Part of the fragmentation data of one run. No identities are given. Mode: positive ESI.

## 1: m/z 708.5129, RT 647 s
  89.0605 : 79
  132.0988 : 73
  163.0435 : 61
  184.0735 : 1000
  185.0724 : 92
  186.0781 : 111
  245.2464 : 61
  282.3030 : 63
  377.2402 : 74
  438.3738 : 71
  495.2654 : 135
  551.3372 : 150
  552.3312 : 80
  553.3320 : 85
  564.4882 : 64
  607.3918 : 180
  608.3923 : 69
  631.5991 : 67
  663.4586 : 306
  664.4647 : 199
  705.4553 : 98
  706.5432 : 105

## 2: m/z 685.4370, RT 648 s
  101.0676 : 69
  116.0672 : 99
  132.1006 : 68
  142.1539 : 67
  150.1169 : 73
  209.0459 : 67
  264.2660 : 79
  296.2648 : 73
  313.2778 : 75
  431.3526 : 68
  476.5063 : 68
  506.5545 : 79
  517.3284 : 69
  546.0671 : 75
  551.1514 : 68
  552.3337 : 107
  554.3481 : 73
  605.4641 : 74
  629.2045 : 70
  682.5239 : 72
  682.7349 : 94
  685.4407 : 1000

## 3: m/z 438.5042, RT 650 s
  97.1065 : 67
  99.1205 : 59
  106.0662 : 58
  113.1389 : 56
  121.0998 : 64
  123.1141 : 58
  136.1163 : 67
  147.1166 : 78
  150.0266 : 62
  167.1173 : 62
  174.1486 : 58
  177.0858 : 60
  180.0903 : 67
  181.1000 : 55
  182.9183 : 78
  186.2180 : 56
  195.1721 : 59
  221.1226 : 55
  282.1286 : 53
  283.2650 : 60
  291.1715 : 54
  438.5039 : 1000

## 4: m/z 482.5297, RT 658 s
  83.0820 : 29
  95.0821 : 48
  121.0984 : 27
  226.2526 : 71
  228.2340 : 27
  241.2311 : 25
  254.2851 : 235
  258.2785 : 61
  259.2784 : 33
  282.3106 : 76
  283.3222 : 38
  286.3168 : 29
  309.0304 : 26
  318.1720 : 28
  348.3340 : 27
  387.8100 : 25
  393.1776 : 29
  431.1898 : 25
  464.5211 : 91
  465.5258 : 72
  480.5490 : 275
  482.5275 : 1000

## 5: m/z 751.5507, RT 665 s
  86.0930 : 156
  89.1045 : 358
  94.0654 : 143
  146.9827 : 145
  184.0705 : 1000
  185.0757 : 139
  267.2637 : 143
  292.2364 : 177
  313.2677 : 137
  453.3522 : 147
  495.2601 : 221
  496.2657 : 215
  551.3255 : 339
  607.3895 : 440
  608.3902 : 221
  663.4531 : 867
  664.4542 : 198
  694.5243 : 137
  697.5588 : 160
  748.6242 : 139
  749.4974 : 147
  749.7346 : 135

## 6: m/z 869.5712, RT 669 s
  108.0818 : 168
  117.0886 : 156
  123.1183 : 156
  150.0654 : 194
  165.1141 : 192
  173.1321 : 135
  184.0787 : 166
  201.1150 : 126
  202.0915 : 128
  203.1066 : 133
  204.0802 : 163
  207.0928 : 152
  207.1232 : 1000
  208.1103 : 289
  208.1310 : 268
  209.1000 : 185
  209.2047 : 199
  210.1193 : 128
  212.1465 : 137
  302.3132 : 168
  575.5267 : 128
  613.4323 : 130

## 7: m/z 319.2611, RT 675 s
  82.0256 : 596
  83.0822 : 560
  88.0708 : 624
  95.0602 : 542
  95.0815 : 523
  109.9894 : 459
  110.0571 : 1000
  124.1104 : 542
  136.0838 : 532
  139.1057 : 633
  149.0979 : 661
  173.1292 : 523
  200.1550 : 449
  205.1608 : 486
  213.1554 : 514
  216.1844 : 495
  229.1936 : 523
  230.1124 : 642
  230.1395 : 449
  290.2224 : 624
  296.8909 : 587
  300.2363 : 495

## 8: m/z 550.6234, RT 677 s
  64.9898 : 141
  109.0973 : 178
  130.1550 : 119
  254.2851 : 113
  264.2651 : 203
  268.3044 : 111
  269.2793 : 111
  270.3307 : 111
  286.3086 : 118
  298.3437 : 183
  310.2756 : 115
  375.2151 : 108
  427.1707 : 106
  440.2268 : 123
  494.5671 : 182
  508.5467 : 196
  510.5600 : 170
  533.5585 : 123
  534.6264 : 113
  548.5989 : 139
  548.6059 : 137
  550.6255 : 1000

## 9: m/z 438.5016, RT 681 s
  101.0689 : 105
  123.1133 : 137
  125.0709 : 114
  127.0730 : 100
  139.0674 : 127
  139.1143 : 118
  151.1136 : 100
  157.0825 : 112
  161.1168 : 116
  175.1485 : 104
  194.1282 : 102
  219.1717 : 100
  226.2466 : 102
  227.1954 : 96
  234.0296 : 95
  241.1162 : 100
  242.2863 : 109
  249.2114 : 116
  256.2615 : 114
  281.1929 : 121
  296.1157 : 104
  438.5005 : 1000

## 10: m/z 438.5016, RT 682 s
  99.0785 : 82
  105.0709 : 104
  106.0697 : 84
  110.1058 : 98
  123.1135 : 77
  124.9999 : 89
  137.1032 : 80
  149.1095 : 84
  170.0978 : 93
  207.0922 : 84
  214.1018 : 77
  214.2554 : 79
  240.2746 : 86
  246.1273 : 91
  282.3245 : 98
  295.1182 : 77
  295.2582 : 79
  356.3632 : 86
  380.1285 : 97
  405.3889 : 82
  436.3778 : 84
  438.5017 : 1000

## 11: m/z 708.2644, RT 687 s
  97.1041 : 63
  183.2057 : 62
  184.0736 : 220
  205.1150 : 62
  265.8363 : 95
  288.2983 : 69
  369.3437 : 94
  374.1767 : 68
  436.3738 : 62
  608.3929 : 85
  663.4477 : 185
  663.5963 : 60
  664.4606 : 146
  667.2388 : 1000
  668.2401 : 472
  669.2325 : 438
  670.2382 : 134
  685.2668 : 111
  687.2451 : 103
  706.4765 : 141
  706.5403 : 84
  708.2616 : 469

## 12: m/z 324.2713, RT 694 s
  99.0088 : 190
  100.0230 : 103
  102.0892 : 85
  105.0774 : 133
  112.0180 : 163
  114.0350 : 93
  123.0764 : 77
  130.0374 : 81
  134.0990 : 75
  135.1184 : 78
  147.0731 : 77
  157.1327 : 88
  163.1112 : 96
  186.1287 : 92
  210.1262 : 127
  220.0772 : 71
  224.1447 : 73
  240.1245 : 84
  259.2147 : 85
  266.0505 : 88
  286.3140 : 74
  324.2723 : 1000

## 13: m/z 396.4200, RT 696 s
  86.0914 : 90
  97.0963 : 101
  102.0892 : 91
  116.1055 : 101
  135.0999 : 94
  136.0790 : 98
  137.0966 : 98
  147.1189 : 90
  154.1275 : 91
  172.0900 : 97
  172.1395 : 113
  179.1044 : 97
  194.0931 : 94
  214.2157 : 112
  228.2464 : 94
  229.0850 : 94
  284.3028 : 92
  296.2998 : 148
  348.2455 : 92
  394.3084 : 156
  394.3463 : 170
  396.4214 : 1000

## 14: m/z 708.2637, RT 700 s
  101.0677 : 150
  184.0733 : 351
  191.1004 : 141
  281.2715 : 137
  286.3079 : 157
  313.2041 : 143
  317.2663 : 152
  345.2740 : 126
  441.4056 : 148
  633.6102 : 152
  663.4501 : 292
  664.4476 : 150
  667.2404 : 1000
  668.2435 : 305
  669.2383 : 625
  685.2534 : 166
  689.5529 : 130
  704.6209 : 143
  705.5934 : 203
  706.4819 : 174
  706.5386 : 185
  708.2684 : 364

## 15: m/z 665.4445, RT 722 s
  109.0979 : 188
  197.1568 : 127
  241.2498 : 139
  252.2642 : 346
  253.2737 : 139
  264.2679 : 1000
  265.2688 : 327
  265.3017 : 156
  266.9166 : 141
  278.2815 : 209
  282.0446 : 141
  282.2791 : 135
  297.3015 : 146
  551.3337 : 314
  616.6085 : 207
  628.6110 : 300
  629.3597 : 203
  629.6270 : 198
  646.6146 : 304
  662.7458 : 162
  663.4565 : 154
  663.6370 : 167

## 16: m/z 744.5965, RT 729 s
  79.9469 : 161
  95.0893 : 343
  109.0949 : 170
  132.0984 : 255
  146.9793 : 170
  184.0727 : 1000
  224.2432 : 194
  264.2679 : 463
  282.2781 : 189
  381.1928 : 144
  465.4624 : 149
  517.3710 : 163
  546.5253 : 300
  564.5310 : 177
  603.5378 : 314
  604.5409 : 215
  605.5475 : 735
  606.5529 : 175
  606.8291 : 156
  741.6668 : 218
  742.6407 : 215
  744.5921 : 180

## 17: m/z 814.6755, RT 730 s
  173.0667 : 69
  184.0717 : 1000
  184.1138 : 74
  185.0756 : 122
  186.0755 : 72
  207.9970 : 110
  252.2648 : 99
  264.2682 : 522
  265.2646 : 111
  282.2766 : 105
  604.6095 : 78
  616.6018 : 354
  617.6039 : 224
  618.6199 : 101
  634.6170 : 273
  635.6135 : 221
  674.6169 : 105
  675.6435 : 86
  796.6672 : 189
  797.6739 : 171
  798.6797 : 72
  812.5533 : 76

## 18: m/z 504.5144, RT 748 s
  97.0886 : 261
  110.1022 : 265
  157.9593 : 241
  185.0783 : 261
  204.1885 : 229
  222.0904 : 221
  240.2656 : 357
  247.1494 : 221
  268.2912 : 221
  281.3514 : 237
  285.0177 : 229
  328.2040 : 241
  333.2069 : 241
  404.2551 : 257
  419.3409 : 325
  447.2950 : 245
  455.2864 : 225
  485.3950 : 369
  501.5215 : 578
  502.5081 : 221
  502.5614 : 225
  504.5145 : 1000

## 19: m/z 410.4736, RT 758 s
  86.0961 : 116
  93.0687 : 96
  136.1211 : 91
  148.1167 : 104
  156.1422 : 118
  158.1593 : 113
  172.0278 : 116
  172.1660 : 92
  177.0913 : 87
  184.0737 : 94
  186.2176 : 113
  199.0824 : 97
  214.2611 : 99
  230.1881 : 96
  281.2015 : 89
  333.2941 : 92
  336.1563 : 87
  348.2019 : 97
  363.2463 : 89
  365.1469 : 89
  389.2104 : 96
  410.4725 : 1000

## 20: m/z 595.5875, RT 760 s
  101.0686 : 179
  113.0923 : 150
  155.1089 : 155
  186.0908 : 150
  233.1892 : 174
  253.2677 : 162
  254.2843 : 155
  264.2697 : 1000
  265.2712 : 285
  292.2899 : 188
  311.3000 : 162
  327.2175 : 167
  480.5145 : 382
  493.5565 : 203
  494.1529 : 150
  494.5222 : 157
  513.3364 : 145
  536.6038 : 186
  553.4302 : 145
  576.5847 : 150
  592.5404 : 174
  592.6693 : 287

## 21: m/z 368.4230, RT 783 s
  82.0597 : 106
  95.0824 : 106
  133.0856 : 104
  133.1017 : 100
  135.0721 : 104
  147.1284 : 110
  151.0629 : 123
  161.0543 : 102
  201.1599 : 98
  213.1108 : 134
  230.1331 : 123
  233.2253 : 155
  235.1630 : 123
  268.2656 : 108
  269.1100 : 112
  271.1682 : 100
  276.1897 : 100
  282.2482 : 121
  324.3282 : 270
  325.3210 : 170
  335.2847 : 96
  368.4248 : 1000

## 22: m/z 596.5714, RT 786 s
  47.0526 : 93
  82.0758 : 116
  117.0626 : 96
  130.0802 : 129
  217.1114 : 95
  218.1671 : 113
  236.2463 : 99
  248.2622 : 95
  252.2645 : 184
  253.2787 : 153
  263.9886 : 116
  264.2683 : 1000
  265.2687 : 193
  266.2705 : 186
  282.2841 : 95
  283.2870 : 104
  307.2300 : 95
  310.3073 : 166
  342.3020 : 93
  389.2951 : 93
  593.6724 : 98
  594.6092 : 155

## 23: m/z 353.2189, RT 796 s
  116.8712 : 74
  121.0775 : 86
  124.0846 : 419
  145.0762 : 67
  147.0848 : 63
  148.0844 : 493
  149.0671 : 188
  152.8343 : 81
  157.0630 : 65
  172.0828 : 63
  174.0562 : 87
  189.1152 : 68
  190.0957 : 82
  195.9749 : 63
  200.1966 : 71
  230.1395 : 1000
  230.1717 : 74
  231.1219 : 281
  242.1334 : 73
  254.1372 : 205
  266.1050 : 76
  279.1141 : 65

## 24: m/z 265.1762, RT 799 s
  83.0567 : 84
  108.0631 : 111
  116.9853 : 94
  123.0785 : 82
  124.0841 : 79
  125.0799 : 113
  141.0559 : 84
  148.0838 : 1000
  149.0844 : 150
  159.0600 : 80
  159.0876 : 106
  165.1116 : 287
  166.0957 : 169
  166.1196 : 161
  193.1000 : 101
  203.8897 : 75
  204.8673 : 106
  207.1289 : 79
  227.0974 : 80
  230.0758 : 79
  230.8906 : 70
  265.1755 : 106

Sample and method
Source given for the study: Pseudomonas aeruginosa group
Mass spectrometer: maXis
Study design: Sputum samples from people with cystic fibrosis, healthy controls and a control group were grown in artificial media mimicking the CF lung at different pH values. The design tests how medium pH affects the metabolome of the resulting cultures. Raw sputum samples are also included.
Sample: health: cystic fibrosis; setting: pH 7.5; material: sputum culture in artificial CF medium
Data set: WinCF pH Experiments
